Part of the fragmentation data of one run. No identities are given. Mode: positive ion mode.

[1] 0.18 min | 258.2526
**dominant, above 60% of base peak** 258.249
**major, 25-60%** 117.091
**minor, 5-25%** 93.877, 95.087, 101.060, 103.075, 105.034, 109.101, 111.116, 115.076, 121.102, 125.135, 149.126, 163.070, 164.079, 173.151, 177.156, 178.160, 181.159, 185.909, 187.161, 195.174, 214.018, 219.217, 220.208, 239.150, 243.205, 256.245

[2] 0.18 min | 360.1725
**dominant, above 60% of base peak** 163.075
**major, 25-60%** 105.032
**minor, 5-25%** 101.861, 106.039, 164.078, 252.086, 253.094, 319.172, 343.144, 358.065
**trace, below 5%** 313.196

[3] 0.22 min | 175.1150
**dominant, above 60% of base peak** 175.118
**minor, 5-25%** 159.076
**trace, below 5%** 112.003, 113.070, 114.055, 116.070, 117.074, 130.096, 133.095, 144.015, 158.091, 160.078, 162.023, 173.026

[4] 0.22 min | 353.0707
**dominant, above 60% of base peak** 203.050
**major, 25-60%** 113.992, 118.075, 159.076, 170.026, 175.118, 176.105, 191.052, 197.100, 198.085, 199.084, 218.049, 238.069, 248.059, 264.079, 265.126, 267.047, 276.013, 283.031, 292.130, 304.996, 323.007, 351.126
**minor, 5-25%** 157.010, 175.064, 189.021, 197.014, 209.021

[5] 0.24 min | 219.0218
**dominant, above 60% of base peak** 219.025
**minor, 5-25%** 200.043, 209.047, 217.102
**trace, below 5%** 98.975, 110.976, 113.008, 115.085, 120.071, 123.079, 129.099, 132.101, 140.022, 146.064, 148.062, 159.014, 177.009, 188.068, 189.984, 191.052, 194.081, 199.152, 200.102, 200.129, 201.002, 202.112, 205.070, 205.213

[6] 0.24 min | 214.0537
**dominant, above 60% of base peak** 214.058
**major, 25-60%** 152.030
**minor, 5-25%** 110.069, 120.056, 121.042, 126.989, 130.046, 138.057, 144.081, 156.074, 172.046, 174.991, 175.029, 178.065, 183.058, 192.055, 193.066, 193.091, 195.085, 197.060, 199.051, 199.110, 212.091
**trace, below 5%** 94.996, 129.101, 171.000, 172.973, 193.005

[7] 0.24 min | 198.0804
**dominant, above 60% of base peak** 198.084
**minor, 5-25%** 121.038, 131.017, 139.049, 155.074, 177.020, 179.092, 181.056, 196.095
**trace, below 5%** 97.010, 98.978, 119.019, 124.994, 128.020, 134.022, 138.053, 140.052, 141.049, 141.068, 156.080, 158.062, 159.013, 161.056, 177.066, 178.030, 181.027, 182.018, 187.055

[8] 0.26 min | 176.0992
**dominant, above 60% of base peak** 159.076
**major, 25-60%** 176.102
**minor, 5-25%** 113.069, 116.069, 130.096, 160.078
**trace, below 5%** 114.053, 115.086, 133.097, 158.092

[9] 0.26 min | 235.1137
**dominant, above 60% of base peak** 106.049, 110.070
**major, 25-60%** 216.095, 218.107, 233.074, 233.147
**minor, 5-25%** 100.024, 115.087, 120.083, 122.080, 132.102, 138.066, 143.111, 159.076, 162.099, 185.037, 185.148, 189.114, 193.135, 199.093, 201.050, 207.124, 208.126, 217.091, 218.135, 222.029, 233.122, 233.195

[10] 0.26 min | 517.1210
**dominant, above 60% of base peak** 176.102, 515.166
**major, 25-60%** 113.073, 121.038, 133.094, 159.075, 265.140, 266.066, 336.070
**minor, 5-25%** 132.099, 148.057, 156.074, 163.063, 173.090, 175.115, 203.074, 207.136, 233.013, 234.101, 257.059, 264.051, 337.081, 338.070, 369.123, 372.101, 387.287, 389.143, 500.795

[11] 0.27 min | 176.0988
**dominant, above 60% of base peak** 159.076
**minor, 5-25%** 113.070, 160.079
**trace, below 5%** 115.086, 116.070, 130.096

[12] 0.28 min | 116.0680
**dominant, above 60% of base peak** 116.070
**trace, below 5%** 76.880, 87.028, 98.990, 110.071, 114.067, 114.091

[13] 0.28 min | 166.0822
**dominant, above 60% of base peak** 120.080
**major, 25-60%** 166.086
**minor, 5-25%** 103.053, 121.085, 123.043, 149.058
**trace, below 5%** 93.071, 119.048, 123.079, 131.049, 146.997, 147.041, 149.026, 150.063

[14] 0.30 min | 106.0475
**dominant, above 60% of base peak** 104.106, 106.050
**trace, below 5%** 88.034

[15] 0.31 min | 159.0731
**dominant, above 60% of base peak** 159.075
**major, 25-60%** 113.070, 157.082
**minor, 5-25%** 111.075, 114.053, 115.086, 135.045, 141.089
**trace, below 5%** 83.030, 94.047, 98.056, 100.894, 111.053, 112.072, 114.089, 116.070, 124.027, 132.052, 137.027, 137.059, 137.075, 138.981, 140.062, 142.091, 143.092, 144.068, 147.048, 157.116

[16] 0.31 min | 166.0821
**dominant, above 60% of base peak** 120.080
**major, 25-60%** 103.053, 166.086
**minor, 5-25%** 91.055, 106.045, 121.083, 123.043, 149.057, 149.118
**trace, below 5%** 104.058, 107.048, 109.027, 110.073, 115.029, 119.972, 120.021, 122.071, 123.077, 131.048, 141.046, 147.042, 148.048, 148.077, 148.111, 149.958, 150.089, 155.045, 164.034

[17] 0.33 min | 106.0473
**dominant, above 60% of base peak** 104.107, 106.049

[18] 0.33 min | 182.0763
**dominant, above 60% of base peak** 136.075, 165.054
**major, 25-60%** 119.048, 182.080
**minor, 5-25%** 91.055, 93.070, 95.048, 107.049, 109.064, 123.004, 123.044, 123.080, 125.065, 127.040, 128.001, 133.028, 137.077, 147.041, 155.025, 155.103, 157.032, 163.884, 165.091, 166.055
**trace, below 5%** 120.051, 139.035, 151.065, 173.057

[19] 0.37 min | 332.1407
**dominant, above 60% of base peak** 149.058
**minor, 5-25%** 97.075, 105.033, 106.034, 123.039, 135.120, 139.048, 147.055, 150.061, 167.071, 169.032, 200.038, 203.050, 210.126, 213.959, 214.961, 243.151, 285.272, 315.123, 316.128, 317.122
**trace, below 5%** 137.060, 189.116, 204.057, 226.225, 267.264, 268.077, 286.282

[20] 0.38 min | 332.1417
**dominant, above 60% of base peak** 149.059
**minor, 5-25%** 105.033, 132.103, 150.061, 203.051, 285.278, 315.120, 316.125
**trace, below 5%** 103.087, 130.050, 136.064, 161.960, 187.047, 188.079, 202.123, 204.055, 205.095, 206.095, 266.069, 271.113, 276.039, 286.277, 311.044, 330.183

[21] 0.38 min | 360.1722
**dominant, above 60% of base peak** 163.074
**minor, 5-25%** 105.031, 120.068, 123.045, 164.077, 165.081, 248.121, 343.153
**trace, below 5%** 101.058, 116.068, 137.054, 163.103, 176.067, 182.083, 198.098, 204.121, 211.133, 213.009, 221.114, 240.089, 254.110, 256.999, 272.063, 281.073, 288.964, 313.103, 317.009, 358.343

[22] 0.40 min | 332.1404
**dominant, above 60% of base peak** 149.059
**minor, 5-25%** 105.033, 150.062, 203.054, 303.290
**trace, below 5%** 106.035, 107.038, 118.043, 121.993, 130.084, 132.106, 143.106, 148.920, 149.129, 151.061, 163.981, 184.054, 188.063, 201.090, 205.096, 210.190, 221.005, 241.100, 285.276, 286.283, 291.949, 313.294, 316.113

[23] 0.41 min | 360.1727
**dominant, above 60% of base peak** 163.075
**major, 25-60%** 105.032
**minor, 5-25%** 154.933, 164.080, 182.042, 267.193, 343.161
**trace, below 5%** 106.033, 122.035, 131.083, 136.074, 137.080, 156.972, 167.997, 199.099, 200.017, 220.104, 222.026, 223.091, 232.073, 244.984, 358.133, 358.262, 358.340

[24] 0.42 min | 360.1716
**dominant, above 60% of base peak** 163.074
**major, 25-60%** 105.034
**minor, 5-25%** 102.948, 106.034, 107.055, 109.103, 116.072, 127.040, 132.100, 136.079, 160.063, 164.077, 167.997, 182.074, 184.103, 199.062, 204.979, 221.120, 244.054, 249.900, 276.003, 287.048, 295.028, 297.276, 331.208, 341.225, 342.138, 343.152

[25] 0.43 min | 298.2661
**dominant, above 60% of base peak** 257.245
**major, 25-60%** 239.237, 275.258
**minor, 5-25%** 109.063, 109.096, 130.047, 131.106, 137.132, 148.043, 151.151, 166.062, 186.968, 206.017, 214.093, 216.895, 226.998, 237.082, 240.005, 240.235, 254.012, 258.252
**trace, below 5%** 81.891, 118.090, 127.146, 167.071, 174.157, 176.934, 255.214

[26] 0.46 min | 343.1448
**dominant, above 60% of base peak** 163.074
**major, 25-60%** 105.033
**minor, 5-25%** 132.101, 155.079, 164.078, 183.097, 205.010, 249.061, 265.032, 269.139, 318.870, 326.075
**trace, below 5%** 182.088, 215.057, 225.254, 262.015, 266.218, 303.295, 322.973, 327.117, 341.122

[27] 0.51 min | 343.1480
**dominant, above 60% of base peak** 163.075
**major, 25-60%** 105.032
**minor, 5-25%** 109.097, 164.080, 183.099, 192.177, 200.101, 212.010, 217.156, 227.092, 276.932, 285.060, 288.086, 305.675, 341.148, 341.268
**trace, below 5%** 106.035, 107.083, 140.045, 156.074, 199.093, 209.070, 268.266, 295.042, 318.040, 324.221, 326.025

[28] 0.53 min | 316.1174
**dominant, above 60% of base peak** 149.059
**major, 25-60%** 105.033
**minor, 5-25%** 127.072, 148.994, 150.063, 152.054, 157.081, 177.061, 240.181, 244.975, 275.072, 299.261, 314.317
**trace, below 5%** 147.065, 177.088, 182.907, 183.096, 219.105, 280.237, 314.110, 314.254

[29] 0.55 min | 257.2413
**dominant, above 60% of base peak** 257.245
**minor, 5-25%** 103.075
**trace, below 5%** 104.078, 111.108, 117.089, 125.095, 143.988, 149.061, 159.140, 163.075, 167.140, 177.164, 181.046, 195.165, 195.916, 201.177, 213.160, 218.896, 219.026, 219.209, 221.120, 234.049, 237.221, 239.129, 239.238, 241.103, 254.941, 255.090

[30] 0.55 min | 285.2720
**dominant, above 60% of base peak** 247.244, 283.262
**major, 25-60%** 97.064, 109.097, 123.116, 125.092, 135.114, 140.003, 146.059, 163.147, 167.068, 178.152, 181.153, 197.003, 201.184, 205.124, 215.197, 218.920, 223.025, 241.208, 242.061, 243.228, 249.250, 253.135, 259.030, 265.248, 266.139, 273.064

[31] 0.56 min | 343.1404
**dominant, above 60% of base peak** 163.075
**major, 25-60%** 105.033
**minor, 5-25%** 106.039, 110.073, 143.978, 164.076, 181.046, 183.099, 202.963, 205.897, 245.068, 305.209
**trace, below 5%** 181.082, 250.148, 311.213, 322.920, 329.180

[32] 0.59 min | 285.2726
**dominant, above 60% of base peak** 99.117, 109.105, 125.094, 133.048, 149.131, 167.178, 174.155, 174.215, 219.204, 223.200, 243.021, 243.231, 255.005, 265.252, 283.260
**major, 25-60%** 88.031, 89.054, 103.076, 129.973, 140.116, 143.992, 173.148, 181.162, 205.170, 215.195, 243.102, 247.245, 267.017

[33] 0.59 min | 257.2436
**dominant, above 60% of base peak** 257.246
**minor, 5-25%** 201.185
**trace, below 5%** 103.072, 111.076, 117.091, 125.096, 129.004, 145.123, 149.133, 163.070, 165.092, 171.028, 173.152, 183.044, 195.104, 195.913, 211.026, 211.133, 214.143, 216.038, 217.068, 219.191, 235.066, 236.061, 239.147, 240.085, 246.143, 254.960

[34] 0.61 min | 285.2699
**dominant, above 60% of base peak** 103.074, 117.091, 135.119, 247.239, 265.250, 266.257, 283.148
**major, 25-60%** 109.105, 115.040, 126.100, 141.158, 145.116, 149.134, 153.162, 159.139, 167.137, 170.054, 171.101, 177.142, 177.165, 181.970, 188.172, 195.213, 200.174, 225.219, 226.962, 237.863, 241.254

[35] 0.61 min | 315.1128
**dominant, above 60% of base peak** 149.059
**major, 25-60%** 105.033
**minor, 5-25%** 150.062, 153.053, 183.101, 188.101, 209.030, 271.256, 272.260, 281.180, 284.192, 291.067, 313.315
**trace, below 5%** 120.080, 225.108, 245.049, 247.079, 281.093

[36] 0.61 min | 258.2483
**dominant, above 60% of base peak** 258.249
**minor, 5-25%** 103.071, 104.078, 105.038, 107.089, 109.102, 121.104, 125.092, 131.033, 131.109, 139.109, 145.122, 152.950, 153.127, 163.074, 187.167, 196.175, 203.043, 209.073, 211.009, 225.010, 228.158, 233.183, 237.223, 239.133, 240.156, 256.200, 256.264

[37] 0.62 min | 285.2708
**dominant, above 60% of base peak** 103.076, 117.089, 215.199, 265.254
**major, 25-60%** 96.963, 97.063, 108.092, 109.099, 113.099, 113.131, 115.076, 125.091, 135.111, 137.133, 139.113, 143.103, 149.068, 155.178, 159.145, 165.164, 197.997, 215.075, 229.222, 243.230, 247.237, 253.144, 265.136, 267.260

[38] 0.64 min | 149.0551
**dominant, above 60% of base peak** 149.059
**minor, 5-25%** 87.030, 105.033, 128.017, 128.040, 138.045
**trace, below 5%** 101.022, 107.046, 115.025, 130.969, 131.054, 132.003, 146.992

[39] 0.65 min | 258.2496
**dominant, above 60% of base peak** 258.249
**major, 25-60%** 173.153
**minor, 5-25%** 103.075, 109.099, 115.074, 117.087, 121.099, 127.117, 140.113, 143.106, 145.066, 149.129, 163.076, 181.153, 198.193, 201.186, 215.051, 229.081, 234.207, 236.073, 237.113, 238.145, 239.254, 241.149, 243.055, 256.225, 256.261

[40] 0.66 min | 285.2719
**dominant, above 60% of base peak** 201.183, 265.250
**major, 25-60%** 95.080, 101.058, 103.075, 113.099, 121.042, 125.094, 139.131, 141.163, 149.131, 153.130, 168.918, 173.156, 183.136, 187.164, 195.171, 223.180, 224.211, 230.217, 237.220, 243.230, 247.132, 247.246, 259.937, 268.162, 268.276, 283.301

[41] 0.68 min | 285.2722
**dominant, above 60% of base peak** 244.231, 265.253
**major, 25-60%** 103.073, 117.092, 125.096, 135.118, 139.107, 145.120, 153.128, 159.141, 163.004, 171.137, 173.148, 185.183, 187.175, 201.182, 206.202, 209.185, 215.201, 223.082, 225.231, 229.232, 237.220, 243.231, 244.965, 247.240, 248.253, 261.233

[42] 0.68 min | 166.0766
**dominant, above 60% of base peak** 120.080
**minor, 5-25%** 103.055, 105.032, 121.083, 125.024, 141.035
**trace, below 5%** 98.970, 104.052, 107.048, 117.083, 123.082, 126.034, 130.072, 143.106, 143.997, 148.077, 149.060, 149.117, 151.036, 162.003, 164.064

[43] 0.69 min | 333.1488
**dominant, above 60% of base peak** 149.058
**minor, 5-25%** 105.034, 150.062, 315.122, 317.124
**trace, below 5%** 105.093, 107.069, 113.080, 137.059, 147.026, 168.046, 188.071, 215.054, 219.957, 245.018, 257.242, 268.908, 316.210, 331.209, 333.151

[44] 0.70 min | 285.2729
**dominant, above 60% of base peak** 285.277
**minor, 5-25%** 103.076, 109.101, 209.194, 265.251
**trace, below 5%** 111.979, 112.962, 113.059, 115.074, 135.112, 145.125, 149.131, 183.103, 191.176, 197.045, 213.181, 228.738, 232.952, 237.024, 241.217, 242.086, 247.241, 252.910, 263.249, 265.014, 269.939, 283.154, 283.264

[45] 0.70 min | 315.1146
**dominant, above 60% of base peak** 149.058
**minor, 5-25%** 96.860, 105.033, 142.947, 150.061, 168.036, 241.032, 283.970
**trace, below 5%** 133.018, 154.017, 177.098, 210.083, 226.046, 228.937, 237.085, 287.031, 293.030, 313.303

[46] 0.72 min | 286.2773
**dominant, above 60% of base peak** 286.281
**minor, 5-25%** 95.091, 97.065, 101.056, 103.074, 104.074, 111.080, 113.131, 117.090, 119.084, 122.112, 123.115, 129.047, 129.090, 136.132, 139.110, 143.056, 169.047, 209.188, 210.195, 238.010, 239.147, 261.246, 262.243, 263.075, 265.242, 272.149, 273.166

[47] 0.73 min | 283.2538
**dominant, above 60% of base peak** 107.085, 123.120, 135.036, 139.110, 142.021, 143.104, 153.050, 153.127, 155.181, 159.139, 160.985, 167.142, 171.145, 175.113, 181.155, 195.174, 199.160, 215.206, 239.144, 243.231, 244.987, 251.159, 255.173, 260.030, 261.246, 264.250, 265.251, 280.087

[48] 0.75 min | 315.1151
**dominant, above 60% of base peak** 149.059
**major, 25-60%** 105.032
**minor, 5-25%** 150.062, 157.082, 192.037
**trace, below 5%** 106.036, 124.989, 131.002, 151.060, 158.082, 177.092, 196.869, 197.028, 219.197, 229.114, 253.015, 255.119, 258.266, 271.133, 276.215, 277.209, 285.280, 291.036, 294.919, 299.929, 313.132, 313.192, 315.118

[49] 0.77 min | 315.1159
**dominant, above 60% of base peak** 149.059
**major, 25-60%** 105.032
**minor, 5-25%** 106.035, 150.063, 157.082, 313.300
**trace, below 5%** 111.981, 183.094, 185.119, 197.082, 201.993, 211.090, 211.171, 215.209, 226.028, 229.894, 242.154, 259.924, 262.946, 267.020, 267.046, 273.028, 275.270, 291.019

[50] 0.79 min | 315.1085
**dominant, above 60% of base peak** 149.059
**minor, 5-25%** 105.034, 150.063
**trace, below 5%** 106.033, 129.054, 135.079, 151.070, 163.073, 173.012, 173.062, 183.102, 193.091, 201.919, 236.843, 243.049, 250.941, 253.201, 261.057, 275.089, 276.257, 277.220, 279.233, 286.088, 290.077, 295.189, 313.212

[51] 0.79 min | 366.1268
**dominant, above 60% of base peak** 265.010, 285.275
**major, 25-60%** 105.038, 127.112, 127.148, 143.106, 200.039, 233.222, 244.095, 267.261, 292.180, 305.220, 306.924, 319.034, 329.058

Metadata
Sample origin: Homo sapiens
Mass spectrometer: maXis
Run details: material: skin swab
Title: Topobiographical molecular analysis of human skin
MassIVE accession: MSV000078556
